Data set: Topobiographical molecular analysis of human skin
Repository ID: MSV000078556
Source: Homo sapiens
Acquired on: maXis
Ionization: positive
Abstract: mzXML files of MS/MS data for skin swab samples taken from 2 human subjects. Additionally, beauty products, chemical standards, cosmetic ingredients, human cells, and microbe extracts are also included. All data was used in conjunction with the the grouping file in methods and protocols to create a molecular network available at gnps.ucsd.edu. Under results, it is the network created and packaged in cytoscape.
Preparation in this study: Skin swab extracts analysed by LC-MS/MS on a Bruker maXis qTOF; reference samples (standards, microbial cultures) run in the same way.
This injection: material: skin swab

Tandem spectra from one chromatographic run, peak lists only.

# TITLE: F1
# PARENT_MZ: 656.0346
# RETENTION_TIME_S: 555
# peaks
> 115.110 42
> 117.092 60
> 173.154 100
> 174.158 59
> 175.134 74
> 231.195 93
> 233.174 48
> 269.726 65
> 272.192 41
> 291.221 45
> 309.285 40
> 327.760 54
> 356.781 36
> 596.475 40

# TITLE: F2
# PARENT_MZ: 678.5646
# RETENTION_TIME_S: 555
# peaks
> 115.114 25
> 173.148 24
> 175.129 19
> 337.106 53
> 365.140 100
> 495.259 35
> 551.331 22
> 670.015 34
> 670.510 27
> 674.483 25
> 674.978 20
> 675.471 41
> 675.971 27
> 676.622 20

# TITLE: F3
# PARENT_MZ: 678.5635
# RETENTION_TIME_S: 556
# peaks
> 115.075 25
> 117.090 48
> 173.154 39
> 337.104 99
> 365.136 100
> 366.140 27
> 551.326 32
> 607.398 50
> 663.461 36
> 674.969 64
> 675.478 91
> 675.973 38
> 676.481 55
> 676.671 40

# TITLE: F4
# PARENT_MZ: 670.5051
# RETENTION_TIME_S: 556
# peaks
> 115.111 5
> 173.155 5
> 214.155 5
> 369.259 3
> 371.240 4
> 658.977 4
> 659.480 4
> 666.989 95
> 667.492 100
> 667.992 57
> 668.491 21
> 668.996 9

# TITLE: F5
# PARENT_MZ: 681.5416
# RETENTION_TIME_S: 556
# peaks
> 173.152 9
> 337.104 18
> 365.135 34
> 366.137 15
> 495.278 15
> 607.391 9
> 663.454 15
> 664.464 11
> 670.026 12
> 677.972 8
> 678.526 100
> 679.026 51
> 679.529 58
> 680.029 11

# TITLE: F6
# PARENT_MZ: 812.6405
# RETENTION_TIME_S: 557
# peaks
> 115.111 14
> 117.091 20
> 157.126 9
> 159.136 8
> 173.153 32
> 233.175 15
> 298.740 7
> 349.259 7
> 587.965 7
> 795.561 8
> 809.616 100
> 810.117 94
> 810.619 81
> 811.117 10

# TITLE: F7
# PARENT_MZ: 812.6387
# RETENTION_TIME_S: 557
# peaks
> 115.113 5
> 159.136 5
> 173.152 7
> 231.195 10
> 233.173 7
> 255.172 5
> 269.713 5
> 334.150 5
> 429.293 7
> 809.614 100
> 810.116 75
> 810.296 6
> 810.620 57
> 811.114 14

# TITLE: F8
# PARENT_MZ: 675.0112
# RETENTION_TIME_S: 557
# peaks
> 115.112 29
> 173.151 49
> 227.216 33
> 337.106 42
> 365.135 100
> 388.223 31
> 666.470 40
> 670.016 53
> 670.512 36
> 670.967 51
> 671.470 48
> 671.971 40
> 672.019 41
> 672.516 48

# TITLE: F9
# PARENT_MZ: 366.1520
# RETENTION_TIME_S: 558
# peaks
> 129.986 90
> 133.078 68
> 184.891 65
> 214.966 68
> 243.098 100
> 321.223 61

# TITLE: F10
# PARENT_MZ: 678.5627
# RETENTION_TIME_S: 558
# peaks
> 115.110 50
> 173.152 70
> 233.176 35
> 337.102 45
> 365.140 79
> 366.142 49
> 496.275 39
> 551.326 44
> 663.456 69
> 670.012 34
> 670.510 36
> 674.975 67
> 675.479 100
> 675.975 79

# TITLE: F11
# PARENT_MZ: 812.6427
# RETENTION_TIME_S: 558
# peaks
> 115.111 23
> 117.089 7
> 173.156 10
> 231.194 7
> 233.170 13
> 427.305 7
> 669.952 8
> 801.106 7
> 809.156 7
> 809.615 64
> 810.117 100
> 810.287 7
> 810.617 64
> 811.119 21

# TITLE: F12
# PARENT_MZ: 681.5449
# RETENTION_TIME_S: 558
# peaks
> 115.111 6
> 117.092 6
> 337.110 9
> 365.137 24
> 495.258 6
> 551.326 7
> 663.458 7
> 677.967 12
> 678.441 22
> 678.524 85
> 678.945 6
> 679.030 100
> 679.528 35
> 680.028 20

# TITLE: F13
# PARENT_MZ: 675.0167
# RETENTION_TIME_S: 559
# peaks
> 115.114 51
> 173.151 88
> 174.158 51
> 231.194 46
> 241.229 38
> 298.744 38
> 313.132 39
> 337.103 54
> 365.138 70
> 666.461 73
> 670.018 57
> 670.970 58
> 671.470 100
> 672.487 78

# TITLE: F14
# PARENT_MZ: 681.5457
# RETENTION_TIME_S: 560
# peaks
> 115.110 8
> 337.104 16
> 365.138 12
> 511.880 7
> 607.394 6
> 655.987 7
> 656.509 7
> 670.513 7
> 677.958 13
> 678.454 12
> 678.525 100
> 679.027 65
> 679.526 43
> 680.020 14

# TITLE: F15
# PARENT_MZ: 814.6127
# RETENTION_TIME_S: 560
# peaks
> 115.111 8
> 173.155 16
> 563.381 8
> 650.390 7
> 670.481 9
> 728.978 8
> 810.109 13
> 810.618 31
> 811.118 21
> 811.622 15
> 811.946 8
> 812.090 99
> 812.594 100
> 813.095 38

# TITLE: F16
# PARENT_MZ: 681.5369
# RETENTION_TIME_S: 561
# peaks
> 115.115 11
> 173.155 31
> 337.102 13
> 365.138 15
> 551.330 13
> 663.451 11
> 670.028 12
> 677.443 11
> 677.971 14
> 678.455 12
> 678.525 100
> 679.024 77
> 679.532 65
> 680.031 27

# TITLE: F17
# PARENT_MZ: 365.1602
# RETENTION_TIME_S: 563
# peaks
> 107.968 100
> 133.088 70
> 141.116 42
> 157.126 42
> 158.966 40
> 163.070 38
> 201.168 44
> 241.204 46
> 243.102 84
> 244.103 38
> 252.880 32
> 253.865 38
> 348.095 46
> 363.098 40

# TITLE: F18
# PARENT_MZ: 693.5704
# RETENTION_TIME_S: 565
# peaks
> 115.109 80
> 173.152 100
> 231.198 36
> 233.168 41
> 299.243 41
> 311.301 39
> 383.259 36
> 454.420 36
> 678.640 41
> 685.015 62
> 685.515 59
> 686.832 36
> 687.499 72
> 691.490 42

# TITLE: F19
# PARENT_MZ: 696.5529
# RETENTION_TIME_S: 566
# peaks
> 115.110 7
> 117.090 6
> 173.154 9
> 175.134 7
> 233.173 6
> 685.019 7
> 685.516 8
> 686.018 10
> 687.989 4
> 693.532 100
> 693.655 4
> 694.033 88
> 694.533 44
> 695.035 15

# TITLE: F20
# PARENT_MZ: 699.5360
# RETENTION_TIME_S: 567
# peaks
> 117.090 5
> 173.153 9
> 214.153 3
> 231.196 3
> 311.298 4
> 429.285 5
> 603.403 3
> 687.994 4
> 696.007 84
> 696.510 100
> 696.697 3
> 697.010 46
> 697.512 30
> 698.007 8

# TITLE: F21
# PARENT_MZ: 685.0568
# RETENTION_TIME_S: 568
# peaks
> 115.111 38
> 117.089 44
> 118.093 26
> 173.152 100
> 174.155 26
> 214.151 27
> 231.193 52
> 233.172 37
> 243.179 31
> 269.722 46
> 272.198 30
> 298.739 82
> 327.763 28
> 347.273 29

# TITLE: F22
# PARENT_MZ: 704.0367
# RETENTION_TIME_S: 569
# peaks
> 99.078 19
> 101.094 17
> 173.154 31
> 175.134 19
> 233.178 18
> 284.297 17
> 338.104 17
> 365.136 100
> 366.140 19
> 699.987 49
> 700.491 17
> 701.001 19
> 701.503 21
> 702.497 18

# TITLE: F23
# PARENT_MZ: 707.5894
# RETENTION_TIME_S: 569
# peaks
> 115.109 18
> 117.091 20
> 173.155 18
> 280.182 12
> 365.134 96
> 366.142 16
> 395.903 12
> 490.428 11
> 551.328 15
> 703.991 32
> 704.495 100
> 704.997 58
> 705.499 29
> 705.997 12

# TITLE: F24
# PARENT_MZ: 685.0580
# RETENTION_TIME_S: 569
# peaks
> 115.113 26
> 173.154 100
> 175.134 33
> 231.197 46
> 232.200 26
> 233.173 68
> 269.718 36
> 272.202 25
> 289.235 33
> 298.741 78
> 301.223 29
> 327.763 48
> 330.238 26
> 356.780 38

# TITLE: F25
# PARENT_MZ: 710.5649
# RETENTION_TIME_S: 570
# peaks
> 115.113 11
> 117.092 13
> 173.152 21
> 227.200 11
> 231.194 10
> 365.139 12
> 366.142 9
> 607.404 13
> 706.971 16
> 707.548 100
> 707.973 11
> 708.048 89
> 708.550 38
> 709.047 10

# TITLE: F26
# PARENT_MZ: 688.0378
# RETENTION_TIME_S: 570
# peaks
> 115.111 31
> 117.091 30
> 173.153 52
> 214.155 14
> 231.194 43
> 233.176 24
> 269.720 15
> 289.239 14
> 298.739 17
> 327.759 14
> 685.015 100
> 685.517 80
> 686.020 28
> 686.520 24

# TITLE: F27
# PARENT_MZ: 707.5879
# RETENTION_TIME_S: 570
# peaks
> 115.110 52
> 117.090 55
> 173.157 26
> 200.855 20
> 227.199 27
> 365.136 100
> 366.139 52
> 551.319 39
> 663.454 23
> 699.034 24
> 703.997 86
> 704.493 81
> 705.000 64
> 705.497 34

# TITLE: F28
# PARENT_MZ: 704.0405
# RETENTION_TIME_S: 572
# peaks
> 107.966 19
> 115.111 31
> 173.159 26
> 365.137 100
> 551.325 49
> 607.384 48
> 663.463 24
> 699.036 32
> 699.989 50
> 700.496 59
> 700.994 40
> 701.235 21
> 701.530 21
> 701.758 21

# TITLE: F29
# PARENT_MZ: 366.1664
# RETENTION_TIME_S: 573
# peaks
> 115.077 74
> 129.989 100
> 151.031 56
> 233.085 71
> 243.098 53
> 251.123 68

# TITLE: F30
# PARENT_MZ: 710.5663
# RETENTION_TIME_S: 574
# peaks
> 117.090 23
> 365.136 20
> 495.264 18
> 496.271 17
> 551.329 18
> 552.328 31
> 607.389 28
> 706.477 14
> 707.470 22
> 707.543 100
> 708.046 94
> 708.517 50
> 708.549 66
> 709.050 42
